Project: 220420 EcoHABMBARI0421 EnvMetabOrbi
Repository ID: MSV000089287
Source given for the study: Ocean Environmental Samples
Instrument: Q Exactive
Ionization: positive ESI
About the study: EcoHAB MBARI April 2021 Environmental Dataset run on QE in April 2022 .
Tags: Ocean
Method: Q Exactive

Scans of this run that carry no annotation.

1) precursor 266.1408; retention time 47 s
ions = [
    (83.049, 0.029),
    (101.060, 0.027),
    (103.039, 0.028),
    (104.107, 0.037),
    (111.044, 0.038),
    (204.102, 0.031),
    (206.118, 0.038),
    (221.092, 0.053),
    (230.084, 0.032),
    (234.096, 0.027),
    (248.092, 0.052),
    (248.130, 0.044),
    (249.124, 0.027),
    (266.140, 1.000)
]

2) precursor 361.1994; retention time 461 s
ions = [
    (79.055, 0.065),
    (91.054, 0.057),
    (95.049, 0.066),
    (105.070, 0.057),
    (107.086, 0.063),
    (109.065, 0.073),
    (119.086, 0.060),
    (133.102, 0.064),
    (135.081, 0.060),
    (145.101, 0.064),
    (255.138, 0.057),
    (343.153, 0.076),
    (343.191, 0.071),
    (361.200, 1.000)
]

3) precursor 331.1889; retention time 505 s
ions = [
    (81.070, 0.122),
    (91.054, 0.112),
    (93.070, 0.115),
    (95.049, 0.112),
    (95.086, 0.142),
    (105.070, 0.129),
    (107.086, 0.120),
    (109.065, 0.105),
    (119.085, 0.121),
    (133.101, 0.137),
    (215.107, 0.135),
    (271.169, 0.126),
    (313.180, 0.247),
    (331.189, 1.000)
]

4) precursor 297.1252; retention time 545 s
ions = [
    (105.070, 0.205),
    (107.086, 0.193),
    (117.070, 0.149),
    (119.086, 0.170),
    (123.081, 0.185),
    (131.085, 0.164),
    (135.081, 0.159),
    (145.101, 0.226),
    (159.081, 0.149),
    (181.042, 0.232),
    (237.105, 0.160),
    (241.062, 0.151),
    (247.171, 0.285),
    (297.125, 1.000)
]

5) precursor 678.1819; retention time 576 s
ions = [
    (86.097, 0.144),
    (104.107, 0.144),
    (125.000, 0.067),
    (184.074, 1.000)
]
